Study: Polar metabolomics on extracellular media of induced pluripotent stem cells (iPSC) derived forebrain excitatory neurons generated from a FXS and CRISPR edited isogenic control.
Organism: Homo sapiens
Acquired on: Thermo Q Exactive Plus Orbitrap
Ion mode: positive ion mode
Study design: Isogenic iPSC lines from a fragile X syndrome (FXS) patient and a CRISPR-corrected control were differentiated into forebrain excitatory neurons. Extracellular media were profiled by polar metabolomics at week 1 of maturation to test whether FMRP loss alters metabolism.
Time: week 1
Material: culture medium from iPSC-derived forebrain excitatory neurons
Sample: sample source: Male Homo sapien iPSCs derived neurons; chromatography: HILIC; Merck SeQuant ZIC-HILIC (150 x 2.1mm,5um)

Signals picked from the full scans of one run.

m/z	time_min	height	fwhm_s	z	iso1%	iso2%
275.040	13.31	3.2e4	27	-	-	-
118.092	13.31	3.2e4	14	-	-	-
120.056	13.31	2.5e4	13	-	-	-
239.116	13.31	2.3e4	6	-	-	-
276.074	13.33	6.2e4	23	-	-	-
253.058	13.33	3.6e4	20	-	-	-
167.090	13.33	3.3e4	35	-	-	-
275.091	13.33	2.9e4	22	-	-	-
120.093	13.33	2.2e4	14	-	-	-
409.159	13.33	2.1e4	7	-	-	-
203.223	13.36	9.3e4	234	-	-	-
277.073	13.36	5.8e4	25	-	-	-
145.986	13.38	1.0e5	96	-	-	-
106.053	13.38	3.3e4	38	-	-	-
146.983	13.38	2.4e4	43	-	-	-
199.185	13.38	2.1e4	19	-	-	-
175.099	13.41	5.2e4	20	-	-	-
130.162	13.41	2.1e4	7	-	-	-
87.045	13.43	3.2e4	35	-	-	-
232.169	13.43	3.0e4	22	-	-	-
103.055	13.43	2.9e4	27	-	-	-
108.081	13.43	2.4e4	14	-	-	-
188.107	13.43	2.2e4	29	-	-	-
247.176	13.48	4.0e4	54	-	-	-
202.108	13.48	2.5e4	19	-	-	-
186.912	13.48	2.4e4	13	-	-	-
184.133	13.48	2.4e4	14	-	-	-
123.081	13.48	2.0e4	13	-	-	-
129.074	13.50	2.9e4	26	-	-	-
155.107	13.50	2.6e4	35	-	-	-
196.133	13.50	2.5e4	6	-	-	-
81.070	13.50	2.4e4	32	-	-	-
84.056	13.50	2.3e4	17	-	-	-
195.138	13.50	2.2e4	13	-	-	-
85.051	13.53	2.6e4	9	-	-	-
242.175	13.53	2.5e4	12	-	-	-
181.122	13.53	2.1e4	14	-	-	-
225.124	13.53	1.7e4	20	-	-	-
149.071	13.55	2.7e4	20	-	-	-
242.914	13.55	1.8e4	12	-	-	-
